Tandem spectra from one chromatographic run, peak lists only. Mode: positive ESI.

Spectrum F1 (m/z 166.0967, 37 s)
top (>50%): 103.0567, 120.0844. high (15-50%): 91.0541, 104.0591. mid (4-15%): 77.0403, 79.0573, 93.0717, 95.0515, 105.0490, 118.0675, 119.0741, 121.0867. low (<4%): 102.0488, 107.0515.

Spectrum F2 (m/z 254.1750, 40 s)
top (>50%): 195.1138. high (15-50%): 167.1218, 196.1231. mid (4-15%): 72.0789, 80.0529, 155.0869, 192.1107, 194.1302, 224.1606. low (<4%): 154.0646, 194.9848, 235.1323.

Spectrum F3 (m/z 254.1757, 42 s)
top (>50%): 195.1158. high (15-50%): 167.1161. mid (4-15%): 98.0640, 125.0804, 196.1223, 198.0035, 238.1424. low (<4%): 111.0781, 135.1063.

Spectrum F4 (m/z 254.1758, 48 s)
top (>50%): 195.1143. high (15-50%): 125.0710, 167.1186. mid (4-15%): 98.0621, 154.0804, 196.1226, 211.0459. low (<4%): 70.0693, 94.9379, 99.0872, 130.1591, 137.0767, 139.0689, 150.0953, 151.0965, 152.1167, 166.1354, 178.0911, 194.1334, 198.9374, 210.1579, 234.1267.

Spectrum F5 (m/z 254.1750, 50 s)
top (>50%): 195.1131. high (15-50%): 125.0765, 167.1222, 196.1173. mid (4-15%): 98.0621, 154.0758, 166.0616, 194.1392. low (<4%): 82.0699, 124.0872, 149.1131, 168.1213, 177.1059, 193.1015, 220.1233, 231.1229, 237.1409.

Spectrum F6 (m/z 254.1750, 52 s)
top (>50%): 195.1153. high (15-50%): 167.1195, 196.1185. mid (4-15%): 97.0863, 98.0584, 122.0977, 125.0747, 168.1214, 194.1292, 205.0429, 212.1494. low (<4%): 126.0761, 146.0778, 154.0753, 183.9309, 193.1016, 197.1436, 198.9376, 220.1044.

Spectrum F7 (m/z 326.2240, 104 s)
top (>50%): 213.1258. high (15-50%): 70.0666, 116.0746, 214.1291. mid (4-15%): 86.0907, 117.0818, 120.0801, 158.0135, 167.1473, 172.0445, 181.0633, 183.1620, 185.0907, 190.0312, 191.0342, 203.1031, 208.1114, 215.1342, 227.1188, 243.9608, 273.1377, 275.1111.

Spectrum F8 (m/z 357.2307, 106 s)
top (>50%): 244.1301. high (15-50%): 147.0808. mid (4-15%): 70.0672, 84.0459, 129.1036, 130.0537, 148.0612, 227.1052, 245.1384. low (<4%): 86.0970, 98.0622, 106.0513, 117.0752, 131.0626, 132.1594, 137.9889, 144.0895, 154.0886, 169.1329, 179.0880, 181.0922, 198.1273, 200.1009, 200.1712, 205.1034, 226.1214, 229.1506, 235.1229, 237.0522, 240.1239, 246.1557, 248.1305, 257.0956, 285.0826.

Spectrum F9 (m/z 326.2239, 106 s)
top (>50%): 213.1255. high (15-50%): 70.0676, 214.1289. mid (4-15%): 86.0976, 116.0686, 122.0721, 155.1109, 166.0618, 172.0365, 183.1549, 184.1472, 195.1086, 197.8872, 240.0646. low (<4%): 71.0653, 98.0559, 165.1431, 167.1642, 180.0531, 187.0910, 215.1572, 256.1256, 263.1090, 284.1714, 288.0850.

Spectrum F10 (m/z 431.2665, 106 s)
top (>50%): 217.1202. high (15-50%): 86.0995, 188.0735. mid (4-15%): 117.0752, 130.0503, 132.0817, 134.0714, 142.1245, 144.0895, 146.0639, 159.0973, 165.1022, 174.0572, 174.1245, 187.1450, 188.1543, 205.0978, 215.1400, 218.1278, 225.0636, 226.9753, 245.1417, 260.1193, 318.1601. low (<4%): 152.0619, 166.0864, 169.1345, 171.1167, 181.0981, 185.1085, 189.0752, 201.1008, 208.0568, 235.0996, 254.1201, 398.2049.

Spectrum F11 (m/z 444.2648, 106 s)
top (>50%): 215.1409, 230.1159. high (15-50%): 70.0678, 86.0995, 140.0724, 184.1125, 185.0918, 212.1052, 213.0869, 244.1293. mid (4-15%): 84.0478, 127.0944, 129.0636, 147.0811, 148.0566, 150.0527, 155.8819, 157.0767, 159.0973, 168.0780, 172.1201, 173.1334, 178.0148, 183.1193, 185.1660, 188.0667, 194.0950, 200.0991, 216.1415, 226.1310, 227.1289, 231.1137, 246.1366, 264.1363, 340.1985, 348.1089.

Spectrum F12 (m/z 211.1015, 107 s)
top (>50%): 168.0698. high (15-50%): 169.0746, 183.0928, 196.0677, 197.0695. mid (4-15%): 93.0411, 98.0686, 110.0729, 142.0513, 149.1055, 153.0933, 167.0642, 179.0624, 181.0809, 184.0987, 189.1222, 199.0995.

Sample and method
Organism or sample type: Pseudomonas aeruginosa
Instrument: microTOF LC
Study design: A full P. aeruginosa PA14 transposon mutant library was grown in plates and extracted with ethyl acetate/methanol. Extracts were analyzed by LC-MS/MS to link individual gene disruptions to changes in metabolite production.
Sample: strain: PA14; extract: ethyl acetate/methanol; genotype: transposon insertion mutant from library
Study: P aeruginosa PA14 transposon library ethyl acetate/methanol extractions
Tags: proteomics
